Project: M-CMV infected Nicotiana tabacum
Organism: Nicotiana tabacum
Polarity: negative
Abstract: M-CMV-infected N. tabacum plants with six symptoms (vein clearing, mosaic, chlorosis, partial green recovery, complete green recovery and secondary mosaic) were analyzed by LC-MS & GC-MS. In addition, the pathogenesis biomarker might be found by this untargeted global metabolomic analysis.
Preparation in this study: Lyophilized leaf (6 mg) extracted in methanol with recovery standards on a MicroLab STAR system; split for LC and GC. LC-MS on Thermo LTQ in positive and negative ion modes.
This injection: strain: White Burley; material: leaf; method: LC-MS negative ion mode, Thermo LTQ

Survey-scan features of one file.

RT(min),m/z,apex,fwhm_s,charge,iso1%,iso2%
4.26,406.7,5.1e2,7,-,-,-
4.27,821.3,3.4e3,2,1,36,-
4.27,182.1,1.4e3,72,-,-,-
4.27,315.0,1.1e3,3,-,-,-
4.27,507.3,9.2e2,3,-,-,-
4.27,299.2,9.0e2,12,-,-,-
4.27,808.4,6.6e2,4,-,-,-
4.27,658.5,5.7e2,8,-,-,-
4.27,622.0,5.6e2,8,-,-,-
4.27,352.3,5.5e2,4,-,-,-
4.28,834.7,1.4e3,4,-,-,-
4.28,517.4,1.2e3,3,-,-,-
4.28,280.6,8.1e2,6,-,-,-
4.28,278.3,6.9e2,8,-,-,-
4.28,587.0,6.8e2,2,-,-,-
4.28,335.5,6.2e2,3,-,-,-
4.28,451.3,1.3e3,5,-,-,-
4.28,618.5,1.2e3,5,1,52,-
4.28,714.2,6.2e2,5,-,-,-
4.28,332.4,5.5e2,5,-,-,-
4.28,640.6,5.2e2,2,-,-,-
4.28,708.6,5.1e2,6,-,-,-
4.29,111.2,2.0e3,3,-,-,-
4.29,770.6,8.2e2,2,-,-,-
4.29,482.6,7.7e2,4,-,-,-
4.29,965.5,7.3e2,6,-,-,-
4.29,524.5,6.3e2,7,-,-,-
4.29,713.1,6.3e2,4,-,-,-
4.29,286.4,6.0e2,7,-,-,-
4.29,615.5,5.8e2,15,-,-,-
4.29,557.4,5.3e2,15,-,-,-
4.29,544.9,5.3e2,3,-,-,-
4.29,568.2,5.2e2,4,-,-,-
4.30,541.3,2.6e3,2,1,25,-
4.30,321.2,1.7e3,2,-,-,-
4.30,807.4,1.2e3,5,-,-,-
4.30,343.3,1.1e3,3,-,-,-
4.30,370.7,7.6e2,4,-,-,-
4.30,511.3,7.3e2,4,-,-,-
4.30,484.8,6.9e2,10,-,-,-
4.30,434.8,6.7e2,5,-,-,-
4.30,317.5,6.4e2,8,-,-,-
4.30,388.2,6.2e2,4,-,-,-
4.30,607.1,6.1e2,7,-,-,-
4.30,371.4,5.9e2,5,-,-,-
4.30,632.5,5.8e2,2,1,65,-
4.31,967.3,4.6e3,2,1,56,21
4.31,966.8,1.1e3,5,-,-,-
4.31,577.4,8.1e2,16,-,-,-
4.31,602.6,7.5e2,8,-,-,-
4.31,558.8,6.7e2,7,-,-,-
4.31,452.4,6.5e2,6,-,-,-
4.31,535.0,6.2e2,5,-,-,-
4.31,483.4,6.1e2,8,-,-,-
4.31,657.3,5.6e2,9,-,-,-
4.31,423.2,5.6e2,6,-,-,-
4.31,589.3,5.5e2,7,-,-,-
4.31,623.3,5.4e2,12,-,-,-
4.32,349.3,2.4e3,6,-,-,-
4.32,560.4,1.1e3,2,-,-,-
4.32,629.3,8.4e2,3,-,-,-
4.32,324.3,7.6e2,4,-,-,-
4.32,339.2,6.2e2,7,-,-,-
4.32,544.3,5.8e2,3,-,-,-
4.32,695.3,5.6e2,3,1,68,-
4.32,258.8,5.6e2,5,-,-,-
4.32,599.5,5.5e2,3,-,-,-
4.32,566.9,5.2e2,8,-,-,-
4.32,196.1,5.2e2,3,-,-,-
4.32,608.0,5.0e2,6,-,-,-
4.33,349.0,1.4e3,4,-,-,-
4.33,643.3,1.2e3,3,-,-,-
4.33,487.2,8.9e2,10,-,-,-
4.33,850.5,6.1e2,9,-,-,-
4.33,359.4,6.0e2,4,-,-,-
4.33,815.6,5.8e2,3,-,-,-
4.33,688.3,5.2e2,7,-,-,-
4.33,449.3,1.1e3,7,-,-,-
4.33,571.5,6.5e2,4,-,-,-
4.33,338.2,5.3e2,6,-,-,-
4.34,470.9,2.0e3,4,-,-,-
4.34,961.0,6.6e2,7,-,-,-
4.34,791.6,5.7e2,5,-,-,-
4.34,661.3,5.0e2,7,-,-,-
4.35,445.4,1.1e3,4,-,-,-
4.35,374.3,7.9e2,5,-,-,-
4.35,525.2,7.5e2,13,-,-,-
4.35,293.1,7.2e2,11,-,-,-
4.35,388.6,7.0e2,12,-,-,-
4.35,585.3,6.8e2,8,-,-,-
4.35,419.1,6.8e2,11,-,-,-
4.35,364.8,6.3e2,3,-,-,-
4.35,446.4,6.1e2,12,-,-,-
4.35,312.3,5.5e2,10,-,-,-
4.36,435.3,3.0e3,2,1,27,-
4.36,350.3,8.3e2,6,-,-,-
4.36,305.1,8.0e2,4,-,-,-
4.36,549.2,6.9e2,3,-,-,-
4.36,660.2,5.9e2,8,-,-,-
4.37,835.3,2.8e3,2,1,47,-
4.37,715.1,2.7e3,2,1,40,19
4.37,817.4,5.9e2,2,-,-,-
4.37,224.2,5.5e2,13,-,-,-
4.37,687.7,5.3e2,5,-,-,-
4.37,659.3,5.1e2,3,-,-,-
4.37,737.1,5.0e2,2,-,-,-
4.38,819.4,1.9e3,3,1,46,-
4.38,368.3,1.4e3,2,-,-,-
4.38,554.4,1.0e3,2,-,-,-
4.38,761.5,7.1e2,6,-,-,-
4.38,458.4,6.8e2,19,-,-,-
4.38,378.6,6.4e2,11,-,-,-
4.38,354.9,7.9e2,4,-,-,-
4.38,730.7,6.5e2,2,-,-,-
4.38,484.5,5.9e2,5,-,-,-
4.38,426.3,5.8e2,3,-,-,-
4.38,662.7,5.7e2,12,-,-,-
4.39,413.1,2.3e3,2,-,-,-
4.39,351.2,1.6e3,2,1,34,-
4.39,399.2,1.6e3,3,-,-,-
4.39,532.4,1.2e3,5,-,-,-
4.39,86.2,1.1e3,13,-,-,-
4.39,846.5,1.0e3,3,-,-,-
4.39,983.4,7.1e2,4,-,-,-
4.39,579.4,6.2e2,4,-,-,-
4.39,540.7,5.8e2,7,-,-,-
4.39,272.2,5.6e2,12,-,-,-
4.39,392.1,5.3e2,12,-,-,-
4.39,578.3,5.3e2,9,-,-,-
4.39,510.2,5.2e2,10,-,-,-
4.40,521.5,2.1e3,2,-,-,-
4.40,365.1,1.5e3,2,1,25,-
4.40,495.2,5.9e2,4,-,-,-
4.40,731.5,5.0e2,5,-,-,-
4.41,671.5,3.8e3,2,1,37,-
4.41,669.5,2.3e3,2,1,26,-
4.41,409.3,1.8e3,2,-,-,-
4.41,535.1,1.6e3,3,-,-,-
4.41,315.3,1.3e3,2,-,-,-
4.41,341.1,1.0e3,4,-,-,-
4.41,536.5,5.9e2,14,-,-,-
4.41,381.2,5.5e2,12,-,-,-
4.41,384.2,5.0e2,4,-,-,-
4.41,565.4,5.0e2,8,-,-,-
4.42,847.4,4.0e3,3,1,44,21
4.42,454.4,2.2e3,2,-,-,-
4.42,411.3,1.6e3,2,-,-,-
4.42,425.3,8.8e2,2,-,-,-
4.42,840.9,6.9e2,4,-,-,-
4.42,931.5,6.4e2,2,-,-,-
4.42,419.4,5.9e2,3,-,-,-
4.42,471.3,5.0e2,7,-,-,-
4.42,869.2,1.6e3,3,1,69,22
4.42,301.3,1.4e3,2,-,-,-
4.42,863.3,1.2e3,4,1,48,-
4.42,841.4,1.2e3,2,1,47,-
4.42,390.4,1.1e3,5,-,-,-
4.42,237.1,1.1e3,3,-,-,-
4.42,891.2,1.1e3,2,1,40,-
4.42,487.4,6.8e2,3,-,-,-
4.42,503.3,6.6e2,8,-,-,-
4.42,498.4,5.7e2,18,-,-,-
4.42,502.2,4.9e2,6,-,-,-
4.43,327.3,3.8e3,2,-,-,-
4.43,465.3,2.1e3,2,-,-,-
4.43,391.2,9.2e2,3,-,-,-
4.43,414.2,6.4e2,4,-,-,-
4.43,390.1,6.0e2,11,-,-,-
4.43,543.4,5.7e2,4,-,-,-
4.44,569.0,3.3e3,2,1,32,-
4.44,362.2,1.6e3,2,-,-,-
4.44,228.3,1.3e3,19,-,-,-
4.44,451.3,1.1e3,3,-,-,-
4.44,508.1,8.8e2,5,-,-,-
4.44,437.3,8.4e2,5,-,-,-
4.44,335.1,8.0e2,7,-,-,-
4.44,681.5,6.2e2,4,-,-,-
4.44,507.1,6.2e2,9,-,-,-
4.44,572.4,6.1e2,5,-,-,-
4.44,644.5,5.7e2,13,-,-,-
4.44,476.3,5.6e2,5,-,-,-
4.44,655.3,5.3e2,5,-,-,-
4.45,375.2,9.8e2,3,-,-,-
4.45,707.1,8.8e2,1,-,-,-
4.45,477.4,8.3e2,12,-,-,-
4.45,828.5,6.2e2,5,-,-,-
4.45,702.3,5.8e2,12,-,-,-
4.45,553.3,5.7e2,4,-,-,-
4.45,802.4,5.3e2,11,-,-,-
4.46,389.2,1.0e3,4,-,-,-
4.46,305.1,8.8e2,3,-,-,-
4.46,370.8,8.2e2,2,-,-,-
4.46,334.7,7.6e2,4,-,-,-
4.46,475.2,7.5e2,7,-,-,-
4.46,356.5,7.3e2,5,-,-,-
4.46,499.3,6.7e2,6,-,-,-
4.46,675.3,6.1e2,6,1,62,-
4.46,524.6,6.1e2,7,-,-,-
4.46,500.4,5.9e2,4,-,-,-
4.46,240.1,5.8e2,13,-,-,-
4.46,393.3,5.6e2,4,-,-,-
4.47,395.3,3.6e3,2,-,-,-
4.47,591.2,7.2e2,14,-,-,-
4.47,542.6,5.7e2,6,-,-,-
4.47,573.3,1.9e3,3,-,-,-
4.47,493.3,1.3e3,2,1,41,-
4.47,440.4,1.1e3,2,-,-,-
4.47,286.5,1.1e3,3,-,-,-
4.47,609.3,8.6e2,4,-,-,-
4.47,415.3,7.7e2,17,-,-,-
4.47,725.4,7.4e2,6,-,-,-
4.47,603.4,7.2e2,9,-,-,-
4.47,726.4,7.1e2,5,-,-,-
4.47,248.1,7.0e2,3,-,-,-
4.47,571.3,6.7e2,7,-,-,-
4.48,313.3,1.4e3,5,-,-,-
4.48,314.4,8.5e2,7,-,-,-
4.48,587.0,8.0e2,4,-,-,-
4.48,574.7,7.2e2,3,-,-,-
4.48,941.5,6.9e2,3,-,-,-
4.48,492.6,5.8e2,6,-,-,-
4.48,407.3,5.8e2,8,-,-,-
4.49,397.2,1.5e3,3,1,34,-
4.49,498.9,1.4e3,5,1,48,-
4.49,533.1,9.9e2,4,-,-,-
4.49,272.4,8.4e2,3,-,-,-
4.49,108.3,6.9e2,4,-,-,-
4.49,422.3,5.2e2,14,-,-,-
4.49,466.2,5.2e2,7,-,-,-
4.49,598.5,5.1e2,9,-,-,-
4.49,541.3,5.0e2,3,-,-,-
4.49,294.1,5.0e2,2,-,-,-
4.50,435.3,2.2e3,2,-,-,-
4.50,469.4,1.4e3,2,-,-,-
4.50,265.0,1.0e3,4,-,-,-
4.50,280.6,9.9e2,6,-,-,-
4.50,317.5,8.8e2,4,-,-,-
4.50,497.4,7.6e2,6,-,-,-
4.50,478.4,6.9e2,5,-,-,-
4.50,377.1,6.9e2,8,-,-,-
4.50,470.8,6.7e2,5,-,-,-
4.50,584.1,5.9e2,8,-,-,-
4.50,509.3,5.7e2,9,-,-,-
4.51,371.1,1.3e3,8,-,-,-
4.51,851.5,7.7e2,3,-,-,-
4.51,392.9,6.5e2,6,-,-,-
4.51,733.1,6.3e2,2,1,53,-
4.51,491.3,5.6e2,8,-,-,-
4.52,310.4,1.2e3,4,-,-,-
4.52,376.4,5.8e2,3,-,-,-
4.52,379.2,5.6e2,11,-,-,-
4.52,690.7,4.9e2,3,-,-,-
4.52,409.3,4.8e3,2,1,29,-
4.52,343.3,2.0e3,3,1,28,-
4.52,111.1,1.5e3,4,-,-,-
4.52,537.2,1.1e3,2,-,-,-
4.52,386.9,7.3e2,7,-,-,-
4.52,474.3,7.1e2,2,-,-,-
4.52,585.1,6.7e2,8,-,-,-
4.52,334.4,6.4e2,9,-,-,-
4.52,713.1,6.2e2,8,-,-,-
4.52,252.1,6.2e2,12,-,-,-
4.53,417.3,9.1e2,9,1,43,-
4.53,439.1,6.4e2,15,-,-,-
4.53,358.4,6.0e2,6,-,-,-
4.54,307.2,1.6e3,3,-,-,-
4.54,319.5,8.5e2,9,-,-,-
4.54,378.7,7.5e2,9,-,-,-
4.54,481.2,5.6e2,11,-,-,-
4.54,829.0,5.4e2,4,-,-,-
4.54,671.4,5.2e2,5,-,-,-
4.55,325.2,2.9e3,2,1,32,-
4.55,519.4,2.2e3,4,1,43,-
4.55,144.2,2.1e3,6,-,-,-
4.55,772.4,1.5e3,3,1,33,-
4.55,361.3,1.4e3,3,-,-,-
4.55,178.2,1.3e3,13,-,-,-
4.55,473.2,8.2e2,6,-,-,-
4.55,427.3,7.2e2,4,-,-,-
4.55,678.4,5.4e2,3,-,-,-
4.56,523.1,3.0e3,2,-,-,-
4.56,568.9,2.9e3,5,-,-,-
4.56,349.3,1.8e3,2,-,-,-
4.56,525.0,1.5e3,2,1,31,-
4.56,361.1,1.5e3,3,-,-,-
4.56,372.6,1.4e3,4,-,-,-
4.56,544.9,7.7e2,3,-,-,-
4.56,362.4,7.5e2,3,-,-,-
4.56,350.4,7.3e2,11,-,-,-
4.56,380.9,6.8e2,4,-,-,-
4.56,359.0,6.7e2,5,-,-,-
4.56,388.9,6.3e2,3,-,-,-
4.56,645.4,5.8e2,7,-,-,-
4.56,540.4,5.3e2,6,-,-,-
4.56,752.9,5.3e2,4,-,-,-
4.56,622.3,2.6e3,2,1,35,25
4.56,568.5,1.9e3,3,-,-,-
4.56,715.2,1.4e3,3,-,-,-
4.56,479.2,8.1e2,7,-,-,-
4.56,317.2,7.8e2,9,-,-,-
4.56,412.6,7.2e2,3,-,-,-
4.56,429.3,7.2e2,13,-,-,-
4.56,725.6,6.9e2,7,-,-,-
4.56,662.4,6.3e2,3,-,-,-
4.56,339.3,6.0e2,20,-,-,-
4.56,324.4,5.8e2,3,-,-,-
4.57,499.3,1.7e3,3,-,-,-
4.57,701.5,1.1e3,4,-,-,-
4.57,482.4,7.9e2,6,-,-,-
4.57,587.5,6.9e2,8,-,-,-
4.58,385.3,2.6e3,2,-,-,-
4.58,483.2,2.2e3,2,-,-,-
4.58,965.3,1.2e3,2,1,73,-
4.58,440.2,8.4e2,6,-,-,-
4.58,559.3,7.2e2,2,-,-,-
4.58,602.4,5.8e2,11,-,-,-
4.58,545.3,5.5e2,12,-,-,-
4.59,453.3,2.3e3,2,-,-,-
4.59,305.2,1.7e3,2,-,-,-
4.59,264.8,1.3e3,4,-,-,-
4.59,425.2,9.3e2,5,-,-,-
4.59,778.3,7.4e2,1,1,53,-
4.59,465.2,5.2e2,8,-,-,-
4.59,664.7,5.2e2,9,-,-,-
4.60,607.1,7.1e2,5,-,-,-
4.60,462.4,6.9e2,10,-,-,-
4.60,548.6,6.9e2,4,-,-,-
4.60,661.1,5.8e2,2,-,-,-
4.60,295.0,5.7e2,3,-,-,-
4.60,687.6,5.4e2,7,-,-,-
4.61,432.6,8.5e2,6,-,-,-
4.61,393.4,8.3e2,3,-,-,-
4.61,370.4,7.9e2,8,-,-,-
4.61,525.4,7.0e2,4,-,-,-
4.61,449.3,6.6e2,11,-,-,-
4.61,683.5,6.2e2,16,-,-,-
4.61,659.4,5.2e2,12,-,-,-
4.61,433.3,1.3e3,8,-,-,-
4.61,431.3,1.1e3,4,-,-,-
4.61,314.7,7.9e2,17,-,-,-
4.61,392.6,6.7e2,5,-,-,-
4.61,517.2,5.8e2,4,-,-,-
4.61,497.3,5.1e2,17,-,-,-
4.62,627.3,1.1e3,4,-,-,-
4.62,440.6,1.1e3,7,-,-,-
4.62,359.3,1.1e3,5,-,-,-
4.62,583.4,9.7e2,3,-,-,-
4.62,617.2,9.4e2,4,-,-,-
4.62,291.3,9.1e2,5,-,-,-
4.62,585.2,8.5e2,5,-,-,-
4.62,564.5,6.0e2,6,-,-,-
4.62,443.2,5.5e2,8,-,-,-
4.62,694.2,5.2e2,2,-,-,-
4.62,388.7,5.1e2,8,-,-,-
4.62,729.0,4.9e2,9,-,-,-
4.63,355.2,1.3e3,3,-,-,-
4.63,601.4,1.2e3,2,-,-,-
4.63,356.4,9.6e2,4,-,-,-
4.63,585.4,8.3e2,6,-,-,-
4.63,365.3,5.5e2,3,-,-,-
4.63,685.2,5.2e2,6,1,66,-
4.64,96.2,1.1e3,11,-,-,-
4.64,639.3,7.3e2,3,1,53,-
4.64,718.5,5.9e2,13,-,-,-
4.64,706.6,5.0e2,6,-,-,-
4.65,289.1,1.6e3,2,-,-,-
4.65,578.4,1.3e3,3,-,-,-
4.65,434.3,7.6e2,8,-,-,-
4.65,421.2,7.4e2,8,-,-,-
4.65,661.4,7.1e2,10,-,-,-
4.65,705.1,6.1e2,7,-,-,-
4.65,350.6,6.0e2,6,-,-,-
4.65,493.2,5.1e2,7,-,-,-
4.65,320.6,5.1e2,3,-,-,-
4.65,582.2,5.1e2,8,-,-,-
4.65,803.1,5.0e2,4,-,-,-
4.66,323.3,2.4e3,3,1,19,-
4.66,361.1,1.6e3,2,-,-,-
4.66,400.4,6.8e2,12,-,-,-
4.66,404.4,6.4e2,5,-,-,-
4.66,441.1,5.9e2,4,-,-,-
4.66,346.3,5.9e2,14,-,-,-
4.66,634.5,5.7e2,4,-,-,-
4.66,706.1,5.4e2,8,-,-,-
4.66,791.2,5.4e2,5,-,-,-
4.66,174.2,2.5e3,2,-,-,-
4.66,385.2,1.8e3,2,-,-,-
4.66,393.1,1.7e3,2,-,-,-
4.66,356.7,1.6e3,12,-,-,-
4.66,641.3,1.4e3,3,1,44,-
4.66,386.4,7.6e2,11,-,-,-
4.66,353.4,6.2e2,3,-,-,-
4.66,319.6,5.7e2,8,-,-,-
4.67,747.3,1.5e3,2,1,60,-
4.67,369.3,1.1e3,3,-,-,-
4.67,563.3,1.1e3,4,1,45,-
4.67,280.5,8.8e2,13,-,-,-
4.67,364.5,8.1e2,8,-,-,-
4.67,913.4,7.5e2,2,1,76,-
4.67,518.7,6.5e2,8,-,-,-
